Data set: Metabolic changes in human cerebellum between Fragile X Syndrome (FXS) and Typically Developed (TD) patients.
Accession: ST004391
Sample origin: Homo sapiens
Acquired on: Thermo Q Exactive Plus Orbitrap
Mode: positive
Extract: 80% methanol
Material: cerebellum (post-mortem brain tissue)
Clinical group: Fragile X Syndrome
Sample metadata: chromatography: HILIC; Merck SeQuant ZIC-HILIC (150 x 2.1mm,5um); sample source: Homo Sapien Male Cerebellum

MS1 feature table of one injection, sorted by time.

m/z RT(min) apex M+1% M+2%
294.227 1.69 1.5e4 - -
796.541 1.71 3.1e4 - -
198.128 1.71 2.2e4 - -
162.907 1.71 2.2e4 - -
231.134 1.71 1.6e4 - -
666.468 1.74 2.2e4 - -
216.123 1.74 2.1e4 - -
212.107 1.76 5.0e4 - -
182.190 1.76 4.2e4 - -
339.312 1.76 3.0e4 - -
256.175 1.76 2.4e4 - -
87.056 1.76 2.1e4 - -
936.892 1.76 1.9e4 - -
164.067 1.79 2.4e4 - -
227.175 1.79 2.0e4 - -
187.122 1.79 1.7e4 - -
153.091 1.79 1.5e4 - -
212.118 1.81 3.9e4 - -
753.518 1.81 2.5e4 - -
532.409 1.81 2.3e4 - -
124.076 1.81 2.2e4 - -
230.175 1.81 2.0e4 - -
114.111 1.84 3.0e5 - -
890.637 1.84 5.8e4 78 -
808.560 1.84 4.2e4 - -
113.104 1.84 3.7e4 - -
344.624 1.84 3.5e4 - -
201.160 1.84 2.2e4 - -
532.355 1.86 2.2e5 35 -
826.676 1.86 8.1e4 83 -
810.680 1.86 7.1e4 64 -
808.665 1.86 6.1e4 78 -
906.634 1.86 4.5e4 68 -
372.256 1.86 3.9e4 - -
431.330 1.86 3.6e4 - -
625.519 1.86 3.0e4 - -
364.342 1.86 2.8e4 - -
223.119 1.86 2.0e4 - -
788.542 1.88 2.3e5 58 -
904.590 1.88 2.2e5 47 15
627.534 1.88 1.9e5 53 -
577.519 1.88 1.3e5 39 -
762.528 1.88 1.2e5 44 -
702.213 1.88 7.3e4 65 -
854.575 1.88 6.7e4 54 -
290.189 1.88 6.6e4 - -
551.503 1.88 6.3e4 - -
932.621 1.88 6.0e4 - -
812.541 1.88 5.9e4 53 -
417.314 1.88 5.6e4 - -
599.503 1.88 5.6e4 - -
876.559 1.88 5.4e4 - -
887.564 1.88 5.2e4 - -
629.195 1.88 5.1e4 55 -
504.323 1.88 4.8e4 - -
777.232 1.88 4.4e4 59 -
489.358 1.88 4.2e4 - -
856.588 1.88 4.1e4 - -
908.647 1.88 3.6e4 - -
902.574 1.88 3.3e4 - -
851.251 1.88 2.9e4 - -
87.839 1.88 2.4e4 - -
663.453 1.91 2.3e5 - -
680.480 1.91 1.8e5 48 -
554.176 1.91 9.9e4 33 -
403.298 1.91 7.1e4 - -
628.194 1.91 7.1e4 - -
371.101 1.91 6.4e4 - -
840.572 1.91 6.1e4 43 -
463.131 1.91 5.6e4 - -
223.064 1.91 5.1e4 - -
816.574 1.91 5.0e4 46 -
605.550 1.91 5.0e4 - -
776.232 1.91 5.0e4 - -
434.780 1.91 4.8e4 - -
818.589 1.91 4.3e4 - -
579.534 1.91 4.3e4 - -
389.111 1.91 4.1e4 - -
814.558 1.91 4.1e4 - -
814.675 1.91 3.4e4 - -
160.984 1.91 3.1e4 - -
219.174 1.91 2.8e4 - -
882.605 1.91 2.7e4 - -
480.157 1.91 2.7e4 - -
171.110 1.91 2.5e4 - -
389.283 1.91 2.4e4 - -
212.165 1.91 2.4e4 - -
187.108 1.91 2.3e4 - -
536.165 1.93 1.1e5 46 -
610.184 1.93 9.7e4 54 41
322.194 1.93 3.7e4 - -
297.082 1.93 3.5e4 - -
385.273 1.93 3.2e4 - -
810.752 1.93 2.9e4 - -
128.071 1.93 2.5e4 - -
400.378 1.93 2.2e4 - -
684.202 1.96 6.2e4 65 50
828.558 1.96 4.8e4 - -
431.384 1.96 4.0e4 - -
256.850 1.96 4.0e4 - -
759.221 1.96 3.2e4 - -
342.300 1.96 3.0e4 - -
202.107 1.96 2.8e4 - -
120.066 1.96 2.0e4 - -
293.191 1.98 1.7e5 49 -
416.228 1.98 7.9e4 - -
343.199 1.98 4.7e4 - -
300.200 1.98 4.3e4 - -
297.242 1.98 3.0e4 - -
760.584 1.98 2.8e4 - -
193.122 1.98 2.5e4 - -
304.300 1.98 2.2e4 - -
500.379 2.01 1.2e5 - -
558.421 2.01 3.7e4 - -
832.239 2.01 2.8e4 - -
123.117 2.01 2.5e4 - -
152.107 2.01 2.0e4 - -
304.175 2.03 5.5e4 - -
758.221 2.03 5.1e4 - -
296.122 2.03 4.7e4 - -
177.055 2.03 4.6e4 - -
398.290 2.03 2.8e4 - -
544.457 2.03 2.3e4 - -
463.328 2.03 2.2e4 - -
243.183 2.05 2.2e5 34 -
316.212 2.05 2.0e5 17 -
442.337 2.05 1.7e5 27 -
731.606 2.05 1.3e5 55 -
530.391 2.05 8.7e4 - -
113.060 2.05 5.2e4 - -
485.333 2.05 4.9e4 - -
361.274 2.05 3.4e4 - -
324.238 2.05 3.4e4 - -
209.154 2.05 3.4e4 - -
430.281 2.05 3.2e4 - -
200.201 2.05 3.1e4 - -
223.096 2.05 2.4e4 - -
294.227 2.05 2.4e4 - -
300.181 2.05 2.3e4 - -
339.289 2.05 2.1e4 - -
526.314 2.08 2.4e5 23 -
524.298 2.08 1.4e5 31 -
384.295 2.08 1.1e5 - -
172.170 2.08 1.1e5 - -
98.985 2.08 5.6e4 - -
367.269 2.08 4.8e4 - -
703.574 2.08 3.9e4 - -
239.128 2.08 3.5e4 - -
341.305 2.08 3.4e4 - -
108.081 2.08 2.8e4 - -
139.112 2.08 2.8e4 - -
193.159 2.08 2.7e4 - -
73.077 2.08 2.6e4 - -
159.157 2.08 2.6e4 - -
422.290 2.08 2.3e4 - -
122.097 2.08 1.9e4 - -
583.324 2.10 2.4e5 36 -
300.217 2.10 1.7e5 - -
228.196 2.10 1.7e5 14 -
601.335 2.10 1.7e5 31 -
466.329 2.10 1.2e5 21 -
163.075 2.10 7.2e4 - -
255.159 2.10 6.4e4 - -
258.116 2.10 5.1e4 - -
155.047 2.10 4.5e4 - -
273.254 2.10 3.3e4 - -
302.196 2.10 3.1e4 - -
546.282 2.10 3.1e4 - -
231.134 2.10 3.0e4 - -
414.285 2.10 3.0e4 - -
241.180 2.10 2.8e4 - -
235.080 2.10 2.5e4 - -
131.997 2.10 2.4e4 - -
150.007 2.10 2.1e4 - -
309.227 2.13 2.0e5 16 -
482.324 2.13 1.3e5 - -
331.205 2.13 1.2e5 27 -
326.254 2.13 5.9e4 - -
113.112 2.13 3.7e4 - -
480.308 2.13 3.6e4 - -
157.994 2.13 2.7e4 - -
278.248 2.13 1.9e4 - -
438.298 2.15 8.3e4 - -
544.339 2.15 6.6e4 - -
214.180 2.15 6.1e4 - -
555.293 2.15 5.5e4 - -
573.303 2.15 4.3e4 - -
200.165 2.15 3.5e4 - -
272.131 2.15 2.9e4 - -
158.081 2.15 2.8e4 - -
195.138 2.15 2.7e4 - -
134.118 2.15 2.6e4 - -
400.305 2.15 2.6e4 - -
225.148 2.15 2.5e4 - -
105.111 2.15 2.2e4 - -
251.185 2.18 2.9e5 - -
524.371 2.18 2.2e5 36 -
204.105 2.18 1.9e5 - -
522.356 2.18 1.9e5 32 -
342.249 2.18 7.2e4 - -
